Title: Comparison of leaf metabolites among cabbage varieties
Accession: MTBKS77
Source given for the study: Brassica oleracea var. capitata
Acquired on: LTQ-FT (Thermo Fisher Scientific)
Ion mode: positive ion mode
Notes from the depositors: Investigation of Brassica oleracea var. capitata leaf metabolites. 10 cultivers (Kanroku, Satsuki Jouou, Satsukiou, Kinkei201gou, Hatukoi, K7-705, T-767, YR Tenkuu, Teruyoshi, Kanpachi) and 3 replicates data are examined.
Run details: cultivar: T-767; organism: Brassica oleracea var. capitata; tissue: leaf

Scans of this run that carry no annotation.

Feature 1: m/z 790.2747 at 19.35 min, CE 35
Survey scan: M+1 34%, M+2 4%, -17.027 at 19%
#1 772.2041 = 70
#2 736.4821 = 44
#3 728.4896 = 100
#4 710.8242 = 37
#5 697.0828 = 25
#6 668.4548 = 30
#7 643.9896 = 42
#8 609.0319 = 37
#9 415.5057 = 19
#10 260.9338 = 18

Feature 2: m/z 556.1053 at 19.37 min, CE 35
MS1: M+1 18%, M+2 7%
#1 410.0193 = 100
#2 162.0748 = 4

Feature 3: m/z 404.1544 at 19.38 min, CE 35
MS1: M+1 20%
#1 389.0288 = 24
#2 388.1142 = 32
#3 386.2327 = 71
#4 363.0576 = 38
#5 359.9826 = 19
#6 341.8806 = 29
#7 312.1219 = 52
#8 225.0305 = 36
#9 199.1781 = 52
#10 195.1813 = 100

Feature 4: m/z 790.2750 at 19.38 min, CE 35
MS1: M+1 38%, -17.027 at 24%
#1 773.2499 = 43
#2 746.3363 = 95
#3 731.1336 = 49
#4 724.7223 = 37
#5 672.0642 = 100
#6 616.2568 = 74
#7 604.3149 = 56
#8 592.5623 = 63
#9 578.4963 = 61
#10 466.4582 = 61

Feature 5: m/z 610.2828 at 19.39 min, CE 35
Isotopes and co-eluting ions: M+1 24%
#1 578.3648 = 18
#2 577.3010 = 21
#3 449.3082 = 49
#4 448.2408 = 100
#5 436.1793 = 16
#6 398.2465 = 50
#7 397.2176 = 85
#8 368.2245 = 12
#9 365.2620 = 11
#10 195.1463 = 13

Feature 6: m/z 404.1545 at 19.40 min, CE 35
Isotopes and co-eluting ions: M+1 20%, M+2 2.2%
#1 386.0808 = 100
#2 375.0540 = 17
#3 363.0212 = 46
#4 360.0095 = 18
#5 350.1187 = 32
#6 343.0790 = 28
#7 242.0690 = 26
#8 227.1930 = 38
#9 225.1668 = 100
#10 158.0721 = 23

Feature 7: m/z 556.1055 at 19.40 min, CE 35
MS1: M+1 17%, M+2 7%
#1 410.1202 = 100
#2 162.1727 = 3

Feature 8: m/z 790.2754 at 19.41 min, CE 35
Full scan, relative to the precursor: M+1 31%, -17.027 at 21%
#1 772.0500 = 47
#2 762.4832 = 23
#3 748.3134 = 39
#4 716.4845 = 53
#5 658.7219 = 100
#6 628.1550 = 23
#7 610.0291 = 48
#8 542.1886 = 37
#9 483.1688 = 35
#10 446.4719 = 27

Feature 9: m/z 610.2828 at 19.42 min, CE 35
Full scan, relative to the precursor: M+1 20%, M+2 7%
#1 578.3055 = 9
#2 577.2778 = 21
#3 449.2088 = 27
#4 448.2144 = 99
#5 436.1691 = 16
#6 398.2588 = 26
#7 397.2809 = 100
#8 368.2921 = 8
#9 365.2284 = 12
#10 195.1171 = 13

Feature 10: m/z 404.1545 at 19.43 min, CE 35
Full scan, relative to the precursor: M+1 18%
#1 386.2583 = 100
#2 382.3531 = 20
#3 372.2257 = 17
#4 368.4087 = 31
#5 367.7719 = 19
#6 358.1209 = 46
#7 315.9906 = 29
#8 265.3336 = 12
#9 224.8100 = 22
#10 164.0404 = 14

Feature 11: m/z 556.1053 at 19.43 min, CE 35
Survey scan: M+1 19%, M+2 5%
#1 435.0102 = 1
#2 409.9649 = 100
#3 162.0821 = 4

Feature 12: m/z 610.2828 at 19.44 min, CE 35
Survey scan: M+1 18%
#1 578.2708 = 9
#2 577.2952 = 21
#3 449.2272 = 23
#4 448.2415 = 100
#5 436.1696 = 14
#6 398.2714 = 25
#7 397.3036 = 94
#8 368.1415 = 10
#9 365.2131 = 11
#10 195.1002 = 15
